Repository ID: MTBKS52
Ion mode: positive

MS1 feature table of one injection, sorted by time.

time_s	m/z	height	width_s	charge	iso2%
1067	709.614	2.0e1	5	-	-
1070	421.798	5.4e1	2	-	-
1070	413.814	3.4e1	3	-	-
1070	246.854	4.8e1	3	-	-
1072	169.974	6.3e1	4	-	-
1072	121.954	9.1e0	4	-	-
1072	110.522	8.8e1	6	-	-
1073	114.968	4.4e1	5	-	-
1073	117.936	2.2e1	4	-	-
1073	145.984	1.9e1	3	-	-
1073	165.984	2.5e1	5	-	-
1074	111.976	6.7e1	4	-	-
1074	398.742	2.8e1	4	-	-
1074	492.758	2.5e1	4	-	-
1074	126.980	2.5e1	5	-	-
1074	187.972	2.2e1	5	-	-
1075	410.782	3.3e1	5	-	-
1075	136.466	2.0e1	4	-	-
1077	338.849	8.3e1	6	-	-
1077	131.935	2.1e1	4	-	-
1078	484.798	8.0e1	3	-	-
1078	109.017	3.1e1	5	-	-
1078	143.955	2.6e1	4	-	-
1079	583.685	2.2e1	4	-	-
1079	417.786	1.9e1	6	-	-
1079	110.523	6.2e1	8	-	-
1080	455.765	4.8e1	8	-	-
1080	148.469	1.7e1	5	-	-
1080	451.807	3.3e1	4	-	-
1080	379.866	3.2e1	3	-	-
1080	328.873	2.3e1	7	-	-
1080	403.835	1.3e1	4	-	-
1080	125.960	1.2e1	3	-	-
1081	171.998	7.4e1	6	-	-
1081	693.650	2.2e1	3	-	-
1081	190.976	1.7e1	4	-	-
1081	538.722	2.4e1	5	-	-
1082	165.450	9.1e1	11	-	-
1082	109.022	2.8e1	6	-	-
1082	100.013	9.1e0	5	-	-
